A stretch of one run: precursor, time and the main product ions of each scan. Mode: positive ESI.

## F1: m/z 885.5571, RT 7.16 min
<masses>885.5576 883.6191 882.6208 870.5624 869.5602 828.5433 827.5508 826.5353 825.5370 594.2761 593.2751 592.2649 577.2698 576.2676 575.2644 548.2707 547.2661 516.2487 515.2413 487.2475 473.2279 459.2151</masses>
<heights>100 1 1 1 2 1 2 2 2 1 4 1 1 9 26 2 3 2 8 2 2 1</heights>

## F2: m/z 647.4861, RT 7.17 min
<masses>647.4868 645.4749 644.4694 627.5060 533.3752 516.3398 515.3387 507.3579 504.3593 501.3822 392.2409 391.2375 389.2239 337.2227 336.2169 335.2099 332.2194 331.2172 314.2710 313.2670 277.1334 271.1175 237.1000 235.1182 222.0994 221.0977 207.0828 195.0817 177.0342 158.0948 155.0843 133.0796 130.0971 109.0742 102.0285 95.0557</masses>
<heights>100 10 4 1 1 1 4 1 1 2 1 7 1 1 3 11 1 3 1 3 1 1 1 1 1 2 1 1 3 1 1 1 2 2 2 1</heights>

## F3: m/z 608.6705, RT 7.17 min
<masses>608.6692 606.6987 606.4692 606.4329 605.4620 605.4228 591.6664 590.6606 589.4792 547.2614 411.3521 356.3802 353.3877 352.3861 351.2470 338.3744 324.3528 313.2651 300.3137 298.3289 297.3258 296.3206 279.2164 267.1075 235.1192 195.0822 173.1150 152.0898 149.1101 147.0578 137.1071 135.0927 123.0900 121.0728 97.0714 95.0586</masses>
<heights>100 1 3 3 2 2 4 5 1 1 1 1 5 24 1 2 2 2 2 1 4 20 1 1 1 1 2 1 1 1 1 1 1 1 1 2</heights>

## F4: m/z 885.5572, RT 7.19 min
<masses>885.5568 883.6325 882.6153 870.5653 869.5593 828.5554 827.5438 826.5403 825.5337 594.2766 593.2747 592.2681 577.2741 576.2670 575.2644 548.2626 547.2705 533.2515 516.2498 515.2428 487.2440 474.2303 473.2277 459.2168</masses>
<heights>100 3 1 1 1 1 2 1 5 1 3 3 1 8 23 1 3 1 2 6 1 1 2 1</heights>

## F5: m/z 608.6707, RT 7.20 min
<masses>608.6703 606.6564 606.4750 606.4243 606.3117 605.4767 605.4273 592.6698 591.6658 590.6623 548.2579 547.2681 507.3382 411.3519 393.3464 383.3611 356.3773 353.3906 352.3848 324.3548 313.2642 301.3152 300.3168 300.2770 297.3247 296.3195 292.2560 277.2014 275.2267 251.1077 195.0836 173.1132 137.1088 131.0583 121.0747 111.0523</masses>
<heights>100 1 3 2 1 2 2 2 3 8 1 2 1 1 1 1 1 5 21 2 1 1 2 2 2 18 1 1 1 1 1 1 2 1 1 1</heights>

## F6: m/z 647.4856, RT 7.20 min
<masses>647.4848 645.6705 645.4733 644.4880 627.4968 547.3966 515.4089 515.3313 505.3747 504.3664 501.3864 445.3362 392.2415 391.3080 391.2339 353.3052 337.2209 336.2202 335.2108 334.1939 333.1932 325.2020 313.2626 221.1351 211.0744 193.0962 184.0522 131.0595 119.0616 95.0587</masses>
<heights>100 2 24 7 2 2 2 1 3 4 4 2 3 2 8 1 2 2 15 1 2 2 3 1 2 2 2 2 2 2</heights>

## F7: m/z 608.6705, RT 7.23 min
<masses>608.6710 606.6817 606.4765 606.3931 605.4612 605.4315 592.6661 591.6608 590.6572 547.2706 521.3547 507.3456 411.3566 365.1919 359.0283 357.3846 356.3826 353.3898 352.3853 324.3563 313.2679 300.3232 300.2759 297.3250 296.3191 293.1978 276.1854 275.2249 274.2413 257.2183 173.1095 131.0617 123.0914 123.0561 107.0594 91.0237</masses>
<heights>100 2 3 1 2 2 1 3 6 1 1 1 1 1 1 1 2 4 20 1 1 1 1 5 17 1 1 1 1 1 1 1 1 1 1 1</heights>

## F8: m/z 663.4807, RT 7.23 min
<masses>663.4792 661.4675 660.4905 607.3945 565.3931 564.3914 563.3908 552.3339 551.3316 545.3823 508.3647 507.3619 497.2666 496.2611 495.2613 491.3668 489.3435 477.3549 408.2754 407.2745 405.2173 383.2366 351.2092 313.2643 253.0933 251.1106 223.1147 211.0423 198.0316 195.0792 193.1037 178.0354 177.0352 145.0049 138.0059 109.0729</masses>
<heights>59 65 15 11 10 33 100 10 9 8 41 86 7 8 30 17 8 7 14 24 9 9 9 12 9 19 11 16 11 9 14 8 40 9 8 13</heights>

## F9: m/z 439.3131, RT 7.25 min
<masses>439.3116 437.3881 437.1893 237.0933 230.2302 191.0121 175.1264 174.0034 173.0004 163.1277 161.1103 159.0948 149.1101 147.0935 109.0723 95.0579</masses>
<heights>9 5 16 5 4 5 4 11 100 4 7 4 4 6 7 7</heights>

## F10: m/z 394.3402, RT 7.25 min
<masses>394.3397 392.2755 324.2508 323.2511 322.2478 197.1129 159.0948 145.0772 135.0920 135.0763 134.0723 133.0779 123.0925 109.0750 93.0410 91.0244 81.0390</masses>
<heights>100 1 1 3 1 1 1 1 1 1 14 1 1 1 1 1 1</heights>

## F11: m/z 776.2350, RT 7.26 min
<masses>503.1012 446.1150 445.1156 431.0821 430.0841 429.0819 415.0289 373.0861 372.0939 371.0928 361.0201 360.0196 359.0201 358.0558 357.0605 356.0626 355.0614 341.0096 301.0483 300.0507 299.0503 297.0707 286.9929 285.9984 284.9986 282.0381 281.0396 266.9859 239.0808 225.0282 224.0460 223.0477 184.0530 167.0350 149.0218 73.0146</masses>
<heights>3 4 8 6 9 21 4 9 10 30 5 12 39 5 20 30 100 9 8 11 45 10 4 6 18 4 9 6 4 10 6 29 5 7 8 4</heights>

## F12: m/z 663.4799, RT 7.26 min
<masses>663.4748 661.5351 661.4866 661.3367 660.4983 607.3929 564.3911 563.3906 552.3315 551.3295 545.3758 509.3752 508.3648 507.3640 495.2583 491.3666 439.2008 435.3081 407.2722 384.2338 383.2328 351.2089 313.2645 307.1462 263.2213 251.1108 249.0927 237.0949 211.0412 198.0326 195.0811 193.0998 177.0341 139.0121 138.0042 95.0571</masses>
<heights>51 26 32 6 9 5 25 68 10 11 7 6 35 100 19 10 6 5 21 6 7 7 9 6 5 15 8 9 13 8 12 12 7 5 6 6</heights>

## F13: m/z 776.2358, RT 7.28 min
<masses>773.5479 503.1044 446.1139 445.1134 431.0815 430.0812 429.0842 415.0310 373.0886 372.0942 371.0925 361.0174 360.0196 359.0211 358.0606 357.0605 356.0621 355.0617 342.0072 341.0082 301.0502 300.0510 299.0505 297.0720 285.9975 284.9978 281.0393 266.9856 239.0823 225.0287 224.0493 223.0476 184.0534 167.0350 149.0222 73.0138</masses>
<heights>3 3 5 8 6 11 21 6 8 10 32 8 15 42 5 25 34 100 4 10 7 16 49 11 5 22 12 6 5 10 7 31 5 10 6 4</heights>

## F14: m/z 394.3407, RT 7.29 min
<masses>394.3404 355.2433 323.2507 322.2466 282.2105 268.1662 251.1090 157.0774 147.0950 145.0813 135.0772 134.0724 133.0752 123.0876 109.0726 107.0581 95.0548 83.0547 81.0400</masses>
<heights>100 1 3 2 1 1 1 1 1 1 1 13 1 1 1 1 1 1 1</heights>

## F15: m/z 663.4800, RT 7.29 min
<masses>663.4796 661.5331 661.4812 660.5992 660.5302 660.4903 660.4443 608.3886 607.3907 564.3899 563.3879 551.3293 545.3752 509.3735 508.3669 507.3610 496.2636 495.2615 491.3705 449.3238 439.1992 409.2484 407.2741 313.2633 307.1427 277.2072 251.1071 211.0383 198.0350 195.0815 184.0501 137.0219 123.0921 111.0547 109.0739 95.0565</masses>
<heights>62 37 30 6 10 15 9 8 12 12 43 21 7 7 25 100 10 40 12 7 9 6 16 16 11 7 19 11 7 14 6 9 7 8 7 10</heights>

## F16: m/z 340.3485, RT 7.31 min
<masses>340.3489 338.3315 256.2495 166.1019 149.1090 130.0971 114.0655 111.0533 107.0584 97.0736 95.0564 93.0391 88.0450 81.0372</masses>
<heights>100 10 17 3 4 6 4 8 4 4 4 4 5 4</heights>

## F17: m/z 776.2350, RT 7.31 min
<masses>774.5632 773.6077 773.5596 772.6111 503.1006 445.1096 431.0897 430.0841 429.0786 415.0322 393.3503 373.0932 372.0971 371.0949 361.0185 360.0252 359.0222 357.0587 356.0620 355.0614 341.0065 335.2120 300.0544 299.0505 297.0691 293.1920 285.9947 284.9966 281.0401 266.9840 225.0255 224.0497 223.0469 184.0538 168.0347 73.0140</masses>
<heights>23 22 21 10 6 6 6 8 14 8 7 13 12 20 8 13 43 22 40 100 13 9 11 41 17 7 7 24 13 6 11 8 30 22 6 9</heights>

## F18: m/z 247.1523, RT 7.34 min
<masses>165.0906 148.0652 125.0605 124.0615 107.0329 83.0302</masses>
<heights>10 20 5 100 7 4</heights>

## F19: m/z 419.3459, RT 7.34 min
<masses>419.3434 154.0360 153.0325 141.0305</masses>
<heights>12 10 100 4</heights>

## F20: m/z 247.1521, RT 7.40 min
<masses>186.0962 165.0920 148.0644 125.0648 124.0614 107.0312 83.0307</masses>
<heights>3 11 29 8 100 5 3</heights>

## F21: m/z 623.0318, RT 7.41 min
<masses>623.0319 621.4494 558.0156 541.0058 540.0046 477.9847 475.9908 457.9796 455.9841 415.9673 413.9716 395.9605 393.9656 353.9457 351.9519 331.9442 290.9138 289.9315 287.9352</masses>
<heights>100 14 28 12 91 33 22 6 16 11 11 5 20 4 8 11 5 4 4</heights>

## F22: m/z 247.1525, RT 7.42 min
<masses>186.0944 165.0940 149.0668 148.0642 124.0615 107.0305 88.0438 83.0290</masses>
<heights>4 12 6 24 100 5 3 7</heights>

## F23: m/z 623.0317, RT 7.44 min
<masses>623.0325 621.4504 559.0156 558.0150 541.0070 540.0037 477.9854 475.9907 457.9799 455.9830 415.9653 413.9712 393.9654 373.9559 353.9469 351.9498 333.9407 331.9446 329.9463 289.9315 287.9359</masses>
<heights>100 12 3 25 10 82 32 19 5 16 8 12 16 5 4 6 4 10 3 6 3</heights>

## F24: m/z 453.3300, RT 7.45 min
<masses>453.3297 451.3860 188.0213 187.0172</masses>
<heights>16 4 14 100</heights>

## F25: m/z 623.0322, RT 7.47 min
<masses>623.0314 621.4477 559.0140 558.0143 541.0073 540.0035 477.9848 475.9908 457.9803 455.9838 415.9651 413.9710 393.9642 351.9525 331.9444 290.9163 289.9300 287.9360</masses>
<heights>100 6 4 29 11 84 30 17 5 15 11 12 17 7 10 5 5 4</heights>

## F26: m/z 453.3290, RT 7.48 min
<masses>453.3248 451.2608 226.1996 205.0298 191.1570 188.0208 187.0179 123.0916 123.0164 109.0725 95.0562</masses>
<heights>10 3 6 5 4 11 100 4 4 4 7</heights>

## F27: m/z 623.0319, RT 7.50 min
<masses>623.0319 558.0149 541.0054 540.0036 478.9838 477.9848 475.9905 457.9794 455.9832 415.9666 413.9720 393.9641 353.9469 351.9517 333.9414 331.9452 290.9164 289.9312 269.9245 125.9661</masses>
<heights>100 25 12 90 4 32 18 5 17 12 11 19 4 7 4 13 4 5 5 4</heights>

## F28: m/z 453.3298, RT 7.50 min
<masses>453.3241 451.3962 451.3398 451.2322 451.2018 450.4037 423.4342 411.3562 374.3634 226.1995 209.1724 209.0585 191.1598 188.0239 187.0171 149.1075 135.0934 83.0537</masses>
<heights>14 6 6 9 7 10 7 6 6 23 6 7 9 6 100 7 7 6</heights>

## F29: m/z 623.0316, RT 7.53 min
<masses>623.0321 558.0148 541.0069 540.0032 477.9851 475.9897 457.9782 455.9833 415.9656 413.9708 393.9640 351.9515 331.9439 329.9488 289.9334 269.9243</masses>
<heights>100 25 9 86 30 18 4 16 10 10 18 7 9 4 5 4</heights>

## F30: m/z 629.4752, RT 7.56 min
<masses>629.4770 627.4984 627.4088 627.2890 626.4823 626.2993 612.4948 445.3717 411.3527 375.2373 374.2257 373.2279 371.1002 361.0207 359.0298 355.0607 336.2116 332.2173 330.1682 321.2282 319.2119 318.2010 317.1980 313.2608 300.0519 299.0524 285.0010 261.0934 223.0436 195.0784 127.0875 123.0181 109.0748</masses>
<heights>100 15 1 1 4 1 1 1 1 1 2 5 1 1 1 2 1 1 1 1 2 2 9 3 1 2 1 1 1 1 1 1 1</heights>

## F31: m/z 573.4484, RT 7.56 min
<masses>573.4482 571.4231 570.4476 554.5144 515.4624 473.3603 429.3343 413.3645 412.3573 411.3545 319.2082 318.2005 317.1983 300.2733 282.2675 237.0912 135.0934 95.0567</masses>
<heights>100 9 2 6 2 3 2 2 9 25 3 9 60 3 3 2 2 3</heights>

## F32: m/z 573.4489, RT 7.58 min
<masses>573.4487 571.4733 571.4443 571.3235 570.4886 446.3884 412.3599 411.3564 318.2021 317.1991 285.2490 195.0813 177.1487 123.0545 123.0151 105.0426</masses>
<heights>100 6 6 2 4 2 6 20 10 56 2 4 2 2 2 3</heights>

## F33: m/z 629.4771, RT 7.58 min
<masses>629.4761 627.5012 627.3273 626.4896 626.4286 598.5034 411.3594 393.3411 375.2430 373.2262 356.0574 355.0594 353.2606 345.1942 339.1764 319.2124 318.1989 317.1988 313.2639 300.0515 299.0524 251.1122 223.0482 111.0536</masses>
<heights>100 14 1 2 1 1 2 1 2 6 1 2 1 1 1 3 2 14 1 1 2 1 2 1</heights>

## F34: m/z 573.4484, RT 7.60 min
<masses>573.4477 571.4743 571.4240 570.4761 473.3659 446.3961 412.3586 411.3571 318.2012 317.1986 299.1874 195.0801 123.0921 109.0737 97.0720 95.0565</masses>
<heights>100 3 3 2 2 2 6 15 8 45 2 3 2 2 2 2</heights>

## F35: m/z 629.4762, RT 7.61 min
<masses>629.4750 627.5840 627.4988 626.4820 626.4509 626.3016 595.4261 433.2958 427.3496 411.3500 393.3547 385.1908 376.2526 375.2418 375.2119 374.2316 373.2288 359.0222 356.0638 355.0561 339.1805 320.2161 319.2175 317.1978 313.2630 299.0464 284.9918 259.1899 225.0274 123.0927 109.0751</masses>
<heights>100 1 16 2 1 1 1 1 1 1 1 1 1 1 1 2 7 1 1 2 1 2 4 14 2 1 1 1 2 1 1</heights>

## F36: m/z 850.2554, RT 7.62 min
<masses>503.1048 446.1154 445.1153 431.0846 430.0831 429.0831 415.0308 373.0786 372.0935 371.0935 361.0188 360.0224 359.0211 358.0611 357.0609 356.0615 355.0619 342.0105 341.0073 301.0510 300.0500 299.0512 297.0721 286.9946 285.9988 284.9980 281.0384 266.9854 225.0285 224.0474 223.0485 167.0344 149.0222</masses>
<heights>4 6 12 6 9 27 5 8 13 44 5 11 38 6 23 33 100 3 8 7 10 39 8 4 7 17 10 4 8 3 24 6 6</heights>

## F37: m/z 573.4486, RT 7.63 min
<masses>573.4465 571.4426 473.3579 412.3667 411.3554 319.2083 318.2019 317.1981 195.0811 161.1114</masses>
<heights>100 4 4 3 5 2 10 50 2 2</heights>

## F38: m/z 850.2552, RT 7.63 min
<masses>446.1143 445.1145 431.0791 430.0844 429.0832 373.0906 372.0954 371.0920 361.0174 360.0195 359.0203 358.0615 357.0602 356.0625 355.0620 342.0098 341.0067 301.0485 300.0490 299.0504 297.0707 285.9991 284.9979 281.0391 266.9869 239.0781 225.0258 224.0483 223.0468 167.0363 149.0213 73.0139</masses>
<heights>6 11 6 10 23 9 13 36 6 10 30 5 20 34 100 3 6 5 10 32 10 3 16 10 4 4 7 5 19 7 6 5</heights>

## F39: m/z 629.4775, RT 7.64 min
<masses>629.4760 627.4962 627.3326 626.5070 411.3582 375.2459 373.2227 359.0140 356.0656 355.0600 351.2440 349.2692 347.2390 319.2139 318.1996 317.2003 314.2714 313.2679 300.0461 284.9958 251.1148 237.0947 223.0448 95.0564</masses>
<heights>100 34 3 4 2 3 6 2 2 7 2 2 3 11 3 25 2 3 2 3 2 3 3 2</heights>

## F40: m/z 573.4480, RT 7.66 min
<masses>573.4476 571.5626 571.5007 571.4666 571.4239 571.3140 570.5952 570.5193 570.4452 473.3555 446.3960 411.3545 319.2124 318.2011 317.1983 137.0335 124.0626 122.0702 121.0748 95.0557 81.0374</masses>
<heights>100 2 4 6 4 2 2 3 4 4 2 2 2 10 43 2 2 2 2 2 2</heights>

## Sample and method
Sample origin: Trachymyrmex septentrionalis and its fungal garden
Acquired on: impact HD
Study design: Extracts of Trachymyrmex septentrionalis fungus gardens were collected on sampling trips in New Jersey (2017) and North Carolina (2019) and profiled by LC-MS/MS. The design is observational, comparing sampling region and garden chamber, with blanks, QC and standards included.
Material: fungus garden
Extract: dichloromethane:methanol 2:1
Latitude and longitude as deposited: 34.69 N, 78.62 W
Chamber: top
Study: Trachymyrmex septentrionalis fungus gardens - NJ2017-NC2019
